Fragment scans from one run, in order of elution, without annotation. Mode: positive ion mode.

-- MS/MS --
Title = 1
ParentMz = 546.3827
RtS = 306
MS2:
[165.056,23]
[183.075,12]
[317.174,16]
[376.192,21]
[377.197,11]
[429.293,7]
[432.235,12]
[434.246,17]
[435.275,8]
[437.215,21]
[489.317,31]
[543.429,15]
[544.364,41]
[546.377,100]

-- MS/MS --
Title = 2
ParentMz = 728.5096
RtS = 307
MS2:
[306.166,13]
[328.160,12]
[346.164,65]
[347.168,10]
[364.177,21]
[402.220,14]
[420.242,15]
[558.299,12]
[610.419,10]
[614.366,13]
[670.422,100]
[671.433,46]
[672.450,20]
[725.463,12]

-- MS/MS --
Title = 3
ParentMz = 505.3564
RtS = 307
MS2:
[279.078,4]
[281.095,8]
[320.151,5]
[391.206,16]
[392.203,10]
[393.224,23]
[394.200,5]
[461.340,7]
[463.346,8]
[464.295,4]
[465.298,5]
[502.385,5]
[503.337,42]
[505.351,100]

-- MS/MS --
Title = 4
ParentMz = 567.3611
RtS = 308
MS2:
[151.075,16]
[181.051,19]
[199.093,28]
[277.173,18]
[327.167,22]
[391.210,16]
[392.220,22]
[451.223,24]
[504.347,23]
[505.348,28]
[506.339,16]
[563.358,37]
[564.359,100]
[565.382,77]

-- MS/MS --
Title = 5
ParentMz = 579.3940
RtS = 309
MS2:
[139.100,2]
[411.716,2]
[465.257,10]
[466.253,5]
[467.258,2]
[524.507,2]
[537.306,100]
[538.313,28]
[539.319,13]
[540.338,3]
[555.319,2]
[575.394,3]
[576.391,8]
[577.379,16]

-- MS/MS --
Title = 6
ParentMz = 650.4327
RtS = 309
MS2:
[262.145,17]
[280.161,18]
[283.126,14]
[474.289,14]
[475.288,15]
[535.306,12]
[583.361,17]
[586.405,16]
[587.404,29]
[589.376,33]
[590.394,16]
[646.428,25]
[647.427,100]
[648.435,48]

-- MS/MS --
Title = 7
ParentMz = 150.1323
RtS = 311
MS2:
[120.082,3]
[134.097,8]
[135.105,48]
[136.107,6]
[148.111,1]
[150.129,100]

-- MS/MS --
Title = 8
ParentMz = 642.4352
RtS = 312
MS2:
[280.154,9]
[472.266,5]
[474.280,11]
[477.318,34]
[478.319,16]
[532.288,7]
[534.307,7]
[584.389,17]
[585.395,5]
[586.409,34]
[587.403,4]
[639.431,14]
[640.433,7]
[642.426,100]

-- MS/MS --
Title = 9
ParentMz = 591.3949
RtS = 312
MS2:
[349.128,1]
[367.139,4]
[368.143,1]
[405.196,1]
[461.248,4]
[479.261,19]
[480.262,6]
[481.264,1]
[517.312,3]
[518.323,1]
[533.382,1]
[535.323,1]
[589.394,1]
[591.386,100]

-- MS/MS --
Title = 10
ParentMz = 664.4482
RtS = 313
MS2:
[150.126,16]
[151.130,10]
[211.095,9]
[212.120,92]
[213.127,14]
[409.246,9]
[479.336,14]
[602.393,22]
[603.417,11]
[604.406,10]
[660.464,22]
[661.465,49]
[662.422,59]
[664.441,100]

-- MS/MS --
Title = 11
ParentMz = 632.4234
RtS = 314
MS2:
[223.142,5]
[289.218,5]
[307.165,5]
[329.249,12]
[404.762,5]
[477.329,6]
[478.313,7]
[561.396,6]
[598.406,10]
[598.894,11]
[599.381,6]
[600.146,5]
[629.392,5]
[632.430,100]

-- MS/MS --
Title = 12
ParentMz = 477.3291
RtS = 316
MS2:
[125.060,5]
[153.056,33]
[171.067,44]
[172.072,5]
[253.070,6]
[305.175,19]
[362.231,20]
[363.234,7]
[365.195,56]
[366.199,11]
[417.299,31]
[418.301,7]
[474.355,100]
[475.358,54]

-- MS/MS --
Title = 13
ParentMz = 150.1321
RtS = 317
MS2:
[120.083,2]
[122.099,1]
[134.097,7]
[135.105,46]
[136.109,5]
[150.129,100]

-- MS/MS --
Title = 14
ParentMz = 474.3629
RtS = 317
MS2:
[153.057,10]
[171.069,8]
[232.095,5]
[248.088,6]
[250.105,6]
[305.145,6]
[360.218,24]
[361.195,17]
[362.231,100]
[363.235,23]
[364.234,6]
[365.192,29]
[417.289,9]
[472.341,38]

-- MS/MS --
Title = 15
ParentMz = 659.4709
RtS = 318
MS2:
[228.141,16]
[246.152,42]
[274.144,42]
[292.155,89]
[310.166,19]
[314.139,18]
[374.162,25]
[426.262,38]
[486.281,76]
[487.291,20]
[538.385,22]
[546.303,40]
[598.406,100]
[599.418,39]

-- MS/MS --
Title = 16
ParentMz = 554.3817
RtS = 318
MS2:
[161.111,29]
[266.129,35]
[275.117,41]
[288.192,39]
[386.225,28]
[391.290,88]
[413.266,55]
[443.285,100]
[444.288,65]
[446.248,45]
[510.339,32]
[551.361,66]
[551.635,79]
[552.336,34]

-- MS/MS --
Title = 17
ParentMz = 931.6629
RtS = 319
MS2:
[264.086,16]
[305.128,15]
[323.108,25]
[324.121,18]
[329.190,15]
[413.263,37]
[474.354,24]
[477.320,100]
[478.324,34]
[538.313,16]
[539.376,16]
[560.399,22]
[644.407,20]
[928.685,26]

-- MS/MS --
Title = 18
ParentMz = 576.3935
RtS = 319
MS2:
[248.129,5]
[266.140,4]
[267.144,2]
[400.245,5]
[401.249,4]
[460.267,7]
[461.269,8]
[512.366,4]
[513.371,9]
[514.376,3]
[572.390,27]
[573.394,100]
[574.399,28]
[576.394,2]

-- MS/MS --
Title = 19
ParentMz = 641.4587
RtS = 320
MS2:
[317.190,16]
[318.189,6]
[335.194,8]
[365.193,13]
[400.245,7]
[417.296,8]
[460.270,7]
[470.312,5]
[477.317,100]
[478.321,31]
[479.320,6]
[512.367,5]
[572.389,25]
[573.389,13]

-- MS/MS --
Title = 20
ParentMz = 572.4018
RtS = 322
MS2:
[202.125,28]
[220.133,14]
[230.118,11]
[248.129,64]
[266.139,54]
[288.123,33]
[317.175,15]
[348.141,24]
[400.245,77]
[401.250,17]
[460.264,99]
[461.278,33]
[512.369,100]
[513.375,31]

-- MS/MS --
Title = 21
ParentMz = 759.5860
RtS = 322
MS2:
[212.116,5]
[279.157,5]
[362.163,3]
[391.278,100]
[392.284,18]
[393.283,7]
[486.347,7]
[489.294,3]
[646.391,3]
[698.498,3]
[700.476,5]
[703.429,3]
[757.514,13]
[758.015,11]

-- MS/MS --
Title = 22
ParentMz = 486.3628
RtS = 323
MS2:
[262.105,12]
[374.230,100]
[375.234,23]
[376.236,3]
[483.299,2]

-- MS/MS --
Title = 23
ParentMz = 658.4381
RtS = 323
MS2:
[269.151,30]
[274.142,55]
[292.159,30]
[353.208,24]
[381.273,22]
[465.329,20]
[486.286,20]
[487.309,19]
[547.330,28]
[577.451,33]
[598.407,39]
[599.432,73]
[600.431,21]
[658.428,100]

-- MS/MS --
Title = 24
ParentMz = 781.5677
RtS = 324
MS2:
[391.284,5]
[412.228,3]
[413.267,4]
[414.272,3]
[445.326,29]
[446.335,5]
[696.504,4]
[697.503,2]
[718.472,5]
[719.474,3]
[777.567,80]
[778.572,100]
[779.572,36]
[781.576,3]

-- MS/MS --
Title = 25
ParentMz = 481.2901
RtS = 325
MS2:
[171.083,3]
[236.058,5]
[256.313,4]
[292.115,10]
[348.177,8]
[349.174,4]
[355.054,4]
[366.203,9]
[374.219,5]
[404.245,3]
[418.296,4]
[478.329,18]
[479.366,100]
[481.283,86]

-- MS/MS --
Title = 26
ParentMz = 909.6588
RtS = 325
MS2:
[219.188,5]
[337.168,6]
[374.263,6]
[391.122,8]
[446.349,7]
[486.355,10]
[487.354,6]
[491.333,12]
[524.345,8]
[675.425,5]
[752.511,6]
[792.549,5]
[907.523,7]
[909.646,100]

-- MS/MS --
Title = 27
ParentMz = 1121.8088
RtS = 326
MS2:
[353.204,4]
[474.252,4]
[506.242,4]
[520.267,6]
[548.317,4]
[592.313,5]
[659.459,7]
[749.376,6]
[876.458,4]
[1047.543,10]
[1061.551,6]
[1075.573,4]
[1091.581,4]
[1119.603,100]

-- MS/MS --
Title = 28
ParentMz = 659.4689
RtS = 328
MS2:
[223.145,24]
[269.150,29]
[334.129,12]
[353.207,24]
[381.277,12]
[443.323,15]
[465.332,29]
[466.334,11]
[487.309,29]
[577.460,22]
[578.455,20]
[599.437,100]
[600.441,38]
[659.459,98]

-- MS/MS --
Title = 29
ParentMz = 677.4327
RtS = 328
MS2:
[233.085,15]
[237.081,17]
[239.093,28]
[261.078,15]
[279.088,44]
[289.143,15]
[565.302,12]
[567.311,14]
[617.397,49]
[618.410,26]
[619.418,22]
[674.461,27]
[675.460,30]
[677.424,100]

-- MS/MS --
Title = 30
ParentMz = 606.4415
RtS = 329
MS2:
[150.129,21]
[258.154,7]
[276.160,33]
[304.159,20]
[305.156,6]
[322.166,100]
[323.171,16]
[388.283,9]
[434.288,38]
[435.288,6]
[546.417,8]
[602.463,7]
[603.458,15]
[606.434,19]

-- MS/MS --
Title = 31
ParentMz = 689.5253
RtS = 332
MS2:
[205.087,34]
[233.085,15]
[251.094,100]
[269.103,31]
[325.166,31]
[407.165,14]
[519.293,54]
[520.297,13]
[576.349,23]
[579.316,28]
[631.418,82]
[632.426,24]
[686.466,17]
[687.464,14]

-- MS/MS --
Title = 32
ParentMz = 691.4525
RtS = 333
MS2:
[205.088,26]
[233.084,18]
[251.094,94]
[269.104,53]
[325.165,18]
[459.273,21]
[519.294,41]
[571.395,19]
[579.315,26]
[628.457,15]
[631.417,100]
[632.425,34]
[688.475,50]
[689.485,29]

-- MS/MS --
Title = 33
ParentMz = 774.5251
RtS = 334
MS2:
[150.129,33]
[270.152,24]
[277.110,33]
[288.163,31]
[334.165,64]
[430.217,25]
[542.345,37]
[602.370,32]
[654.472,36]
[662.388,21]
[712.474,23]
[714.490,100]
[715.495,48]
[772.498,46]

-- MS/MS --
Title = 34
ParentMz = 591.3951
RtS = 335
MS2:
[211.065,36]
[307.112,23]
[367.136,14]
[418.234,20]
[419.237,51]
[421.245,14]
[474.292,15]
[479.259,59]
[480.264,13]
[481.279,20]
[531.363,100]
[532.366,45]
[533.374,31]
[589.413,19]

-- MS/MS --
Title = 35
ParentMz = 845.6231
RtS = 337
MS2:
[279.088,60]
[297.099,34]
[449.218,27]
[561.337,51]
[621.362,18]
[673.462,87]
[674.466,35]
[730.518,18]
[733.481,57]
[734.490,27]
[785.585,100]
[786.590,38]
[842.646,36]
[843.642,33]

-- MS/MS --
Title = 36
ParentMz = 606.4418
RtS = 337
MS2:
[161.061,12]
[179.072,12]
[207.068,16]
[225.078,62]
[321.131,12]
[433.255,49]
[434.258,12]
[489.318,7]
[493.277,43]
[494.280,11]
[545.380,100]
[546.384,30]
[547.387,6]
[603.440,12]

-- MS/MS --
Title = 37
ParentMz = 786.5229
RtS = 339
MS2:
[254.154,31]
[282.148,26]
[300.160,61]
[318.170,38]
[328.154,18]
[346.164,80]
[347.167,19]
[442.216,21]
[554.340,49]
[614.361,42]
[666.463,27]
[674.383,18]
[726.485,100]
[727.501,47]

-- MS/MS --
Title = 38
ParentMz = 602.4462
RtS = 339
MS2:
[207.067,5]
[225.077,15]
[281.134,3]
[378.186,6]
[433.254,10]
[488.296,5]
[489.302,2]
[490.314,28]
[491.315,10]
[493.277,15]
[545.379,21]
[546.381,4]
[600.420,12]
[602.438,100]

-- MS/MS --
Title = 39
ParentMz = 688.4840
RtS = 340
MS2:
[233.082,37]
[251.092,77]
[306.132,33]
[308.151,31]
[514.305,65]
[516.325,38]
[521.371,28]
[626.434,80]
[627.443,36]
[628.452,46]
[631.407,65]
[632.430,32]
[685.485,34]
[686.458,100]

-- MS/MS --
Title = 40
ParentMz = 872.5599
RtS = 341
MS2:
[309.166,20]
[321.184,22]
[326.176,44]
[344.182,32]
[372.184,53]
[390.185,44]
[752.507,18]
[753.540,17]
[761.466,18]
[791.574,18]
[812.520,29]
[813.550,100]
[814.560,74]
[872.554,48]

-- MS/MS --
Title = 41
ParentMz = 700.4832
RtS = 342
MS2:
[256.133,10]
[274.146,8]
[292.156,6]
[302.143,8]
[320.149,16]
[321.154,4]
[416.207,11]
[528.329,31]
[529.329,9]
[588.351,15]
[589.358,8]
[640.454,36]
[641.458,16]
[700.475,100]

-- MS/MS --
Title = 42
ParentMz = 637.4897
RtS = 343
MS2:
[313.182,34]
[396.285,12]
[397.276,62]
[398.286,15]
[399.286,10]
[521.317,14]
[523.323,17]
[524.332,9]
[535.687,14]
[595.365,13]
[634.279,10]
[634.441,33]
[635.446,100]
[637.487,32]

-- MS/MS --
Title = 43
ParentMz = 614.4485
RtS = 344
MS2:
[316.113,4]
[334.126,3]
[372.178,3]
[390.189,29]
[391.192,5]
[428.244,2]
[446.251,4]
[502.312,100]
[503.317,29]
[504.319,4]
[558.373,3]
[559.384,2]

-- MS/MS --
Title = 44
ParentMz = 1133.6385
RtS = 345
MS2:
[421.186,23]
[520.259,39]
[592.306,28]
[664.346,25]
[691.347,37]
[763.405,47]
[890.470,54]
[962.514,57]
[963.507,37]
[1061.565,100]
[1062.574,52]
[1063.569,20]
[1089.598,42]
[1090.606,21]

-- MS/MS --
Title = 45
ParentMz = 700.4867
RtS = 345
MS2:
[256.134,41]
[274.145,55]
[302.138,44]
[320.149,100]
[375.190,31]
[459.319,95]
[460.310,54]
[488.309,40]
[528.330,83]
[588.355,42]
[589.376,94]
[590.379,31]
[640.451,76]
[641.453,50]

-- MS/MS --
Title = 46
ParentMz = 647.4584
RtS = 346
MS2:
[150.132,2]
[293.066,3]
[346.276,2]
[405.188,6]
[423.198,25]
[424.204,4]
[425.194,2]
[517.309,13]
[518.315,7]
[535.323,100]
[536.324,26]
[537.328,8]
[538.329,3]
[645.474,4]

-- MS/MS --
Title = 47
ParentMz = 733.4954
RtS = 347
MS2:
[449.213,47]
[450.215,12]
[561.337,72]
[562.340,18]
[603.365,10]
[618.398,15]
[621.357,35]
[622.360,10]
[669.431,12]
[673.461,100]
[674.470,48]
[675.480,15]
[730.524,21]
[731.543,36]

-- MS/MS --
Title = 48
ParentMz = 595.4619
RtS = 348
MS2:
[150.129,3]
[161.109,6]
[313.209,6]
[394.339,4]
[409.056,4]
[441.220,15]
[442.218,7]
[497.276,100]
[498.280,29]
[499.294,9]
[533.373,4]
[536.359,3]
[591.433,4]
[593.419,9]

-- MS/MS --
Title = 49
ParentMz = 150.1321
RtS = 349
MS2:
[120.079,2]
[134.096,10]
[135.105,52]
[136.108,7]
[150.129,100]

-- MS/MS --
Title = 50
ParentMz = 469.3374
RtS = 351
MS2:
[260.168,22]
[329.169,33]
[466.380,8]
[467.101,14]
[467.380,100]

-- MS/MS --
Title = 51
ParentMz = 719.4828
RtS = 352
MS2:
[221.088,21]
[249.082,29]
[265.071,28]
[267.095,100]
[277.915,41]
[285.100,26]
[335.221,21]
[549.341,27]
[607.346,54]
[608.344,22]
[609.362,28]
[659.448,24]
[661.456,44]
[717.509,34]

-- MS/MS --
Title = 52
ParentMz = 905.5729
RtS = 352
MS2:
[285.114,40]
[303.126,32]
[313.112,37]
[331.111,45]
[349.126,59]
[388.178,30]
[670.423,50]
[782.549,31]
[842.569,55]
[843.584,40]
[845.539,55]
[902.598,100]
[903.597,93]
[905.567,53]

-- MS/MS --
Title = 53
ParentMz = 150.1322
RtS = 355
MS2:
[120.108,4]
[134.126,19]
[135.135,100]
[136.138,14]
[148.146,1]

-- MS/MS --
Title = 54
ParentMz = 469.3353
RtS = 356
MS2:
[329.259,8]
[374.343,15]
[467.483,100]

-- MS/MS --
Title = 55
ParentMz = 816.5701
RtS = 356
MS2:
[259.158,62]
[277.167,39]
[305.171,50]
[323.188,74]
[362.244,67]
[532.407,45]
[644.558,66]
[647.513,39]
[704.586,45]
[754.695,60]
[756.704,100]
[757.707,58]
[759.667,89]
[814.737,54]

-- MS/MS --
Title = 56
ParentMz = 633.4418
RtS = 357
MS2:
[404.322,6]
[409.274,29]
[411.298,16]
[449.349,5]
[497.472,25]
[521.423,73]
[522.428,21]
[523.441,100]
[524.440,24]
[565.559,5]
[577.500,6]
[579.510,6]
[630.554,10]
[631.587,16]

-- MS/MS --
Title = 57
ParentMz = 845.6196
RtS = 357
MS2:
[205.131,14]
[233.132,35]
[251.149,14]
[261.140,18]
[279.150,100]
[297.165,76]
[561.465,29]
[673.605,37]
[674.610,23]
[733.647,25]
[734.646,16]
[785.760,38]
[786.761,32]
[843.748,27]

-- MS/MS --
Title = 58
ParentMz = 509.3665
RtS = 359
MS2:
[285.178,19]
[324.290,7]
[397.323,100]
[398.325,24]
[399.342,7]
[443.412,6]
[465.475,6]
[466.440,5]
[467.458,11]
[469.438,27]
[470.444,16]
[483.443,5]
[506.492,6]
[507.503,14]

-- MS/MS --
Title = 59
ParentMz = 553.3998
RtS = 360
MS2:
[263.319,4]
[312.317,2]
[313.324,100]
[314.327,14]
[315.322,5]

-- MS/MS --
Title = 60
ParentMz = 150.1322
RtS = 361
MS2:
[120.132,3]
[122.156,1]
[134.156,16]
[135.166,100]
[136.169,6]
[148.180,2]

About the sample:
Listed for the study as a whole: unidentified soil organisms, unidentified plant colonizing microorganisms
MS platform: micrOTOF-Q II
Preparation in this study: Swabs soaked in ethyl acetate used to sample plant surfaces and soil; extracts analysed by LC-MS on a micrOTOF-Q II.
Run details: material: leaf swab; extract: ethyl acetate
Study: Tomato Plant 3D Swabs with controls
